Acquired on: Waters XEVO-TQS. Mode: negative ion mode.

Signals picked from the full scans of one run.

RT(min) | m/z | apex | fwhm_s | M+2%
6.72 | 294.745 | 4.4e6 | 16 | -
6.72 | 314.206 | 3.1e6 | 34 | -
6.72 | 314.718 | 2.9e6 | 84 | -
6.72 | 478.211 | 1.7e6 | 40 | -
6.72 | 146.987 | 1.4e6 | 34 | -
6.76 | 62.219 | 3.6e6 | 134 | -
6.76 | 297.242 | 2.4e6 | 76 | -
6.76 | 282.582 | 1.8e6 | 21 | -
6.76 | 293.145 | 1.8e6 | 34 | -
6.81 | 173.108 | 2.0e6 | 74 | -
6.81 | 94.552 | 1.9e6 | 21 | -
6.81 | 283.798 | 1.9e6 | 29 | -
6.81 | 174.965 | 1.7e6 | 29 | -
6.85 | 117.281 | 1.1e7 | 11 | -
6.85 | 116.512 | 1.0e7 | 16 | -
6.85 | 117.345 | 5.8e6 | 13 | -
6.85 | 283.990 | 3.3e6 | 129 | -
6.85 | 150.893 | 2.4e6 | 18 | -
6.85 | 314.847 | 2.4e6 | 58 | -
6.90 | 151.149 | 1.5e6 | 18 | -
6.90 | 301.211 | 1.5e6 | 26 | -
6.94 | 292.953 | 3.5e6 | 32 | -
6.94 | 223.749 | 2.3e6 | 40 | -
6.94 | 174.773 | 2.1e6 | 40 | -
6.94 | 284.118 | 2.0e6 | 21 | -
6.94 | 296.410 | 1.7e6 | 26 | -
6.94 | 256.334 | 1.4e6 | 24 | -
6.98 | 61.771 | 4.5e6 | 32 | -
6.98 | 164.529 | 2.5e6 | 45 | -
6.98 | 146.859 | 2.2e6 | 24 | -
6.98 | 305.820 | 2.1e6 | 53 | -
6.98 | 126.244 | 1.6e6 | 16 | -
6.98 | 221.828 | 1.3e6 | 40 | -
7.03 | 314.590 | 3.1e6 | 40 | -
7.03 | 449.789 | 2.9e6 | 11 | -
7.03 | 174.901 | 1.9e6 | 16 | -
7.03 | 127.973 | 1.9e6 | 24 | -
7.03 | 150.765 | 1.8e6 | 16 | -
7.03 | 339.429 | 1.8e6 | 29 | -
7.03 | 151.085 | 1.7e6 | 53 | -
7.03 | 301.275 | 1.6e6 | 26 | -
7.03 | 325.601 | 1.4e6 | 24 | -
7.03 | 403.188 | 1.2e6 | 16 | -
7.07 | 172.980 | 2.5e6 | 16 | -
7.07 | 305.308 | 2.2e6 | 76 | -
7.07 | 292.249 | 2.1e6 | 87 | -
7.07 | 305.948 | 1.6e6 | 40 | -
7.07 | 305.436 | 1.6e6 | 37 | -
7.07 | 449.725 | 1.6e6 | 26 | -
7.07 | 215.298 | 1.6e6 | 24 | -
7.07 | 223.301 | 1.5e6 | 18 | -
7.07 | 207.296 | 1.3e6 | 32 | -
7.07 | 256.270 | 1.0e6 | 16 | -
7.12 | 116.448 | 6.5e6 | 55 | -
7.12 | 217.411 | 2.6e6 | 53 | -
7.12 | 297.178 | 1.8e6 | 53 | -
7.12 | 296.346 | 1.8e6 | 29 | -
7.12 | 165.298 | 1.6e6 | 26 | -
7.12 | 207.360 | 1.3e6 | 18 | -
7.16 | 292.505 | 3.7e6 | 53 | -
7.16 | 175.029 | 2.4e6 | 18 | -
7.16 | 284.246 | 2.2e6 | 37 | -
7.16 | 223.877 | 1.9e6 | 18 | -
7.16 | 94.488 | 1.8e6 | 21 | -
7.16 | 253.069 | 1.5e6 | 42 | -
7.16 | 174.645 | 1.5e6 | 16 | -
7.20 | 150.893 | 2.5e6 | 11 | -
7.20 | 284.438 | 1.8e6 | 47 | -
7.25 | 132.390 | 7.9e6 | 21 | -
7.25 | 301.531 | 2.6e6 | 40 | -
7.25 | 450.494 | 2.6e6 | 32 | -
7.25 | 313.054 | 2.2e6 | 50 | -
7.25 | 284.054 | 2.2e6 | 40 | -
7.25 | 256.206 | 1.5e6 | 16 | -
7.25 | 223.557 | 1.4e6 | 40 | -
7.29 | 314.462 | 3.0e6 | 37 | -
7.29 | 305.564 | 2.1e6 | 45 | -
7.29 | 134.695 | 1.5e6 | 13 | -
7.33 | 175.093 | 1.8e6 | 40 | -
7.33 | 127.909 | 1.8e6 | 24 | -
7.33 | 284.182 | 1.4e6 | 18 | -
7.33 | 206.911 | 9.9e5 | 21 | -
7.38 | 134.119 | 7.4e6 | 11 | -
7.38 | 133.863 | 6.8e6 | 13 | -
7.38 | 133.991 | 6.6e6 | 16 | -
7.38 | 134.247 | 4.6e6 | 16 | -
7.38 | 115.360 | 4.6e6 | 24 | -
7.38 | 133.607 | 4.2e6 | 18 | -
7.38 | 133.735 | 3.9e6 | 21 | -
7.38 | 70.863 | 3.1e6 | 18 | -
7.38 | 71.119 | 2.7e6 | 16 | -
7.38 | 141.353 | 2.5e6 | 40 | -
7.38 | 134.887 | 2.3e6 | 40 | -
7.38 | 70.735 | 2.0e6 | 18 | -
7.38 | 208.192 | 1.7e6 | 74 | -
7.38 | 478.339 | 1.7e6 | 42 | -
7.38 | 394.354 | 1.5e6 | 26 | -
7.42 | 115.296 | 9.7e6 | 42 | -
7.42 | 134.055 | 5.6e6 | 13 | -
7.42 | 134.183 | 5.3e6 | 13 | -
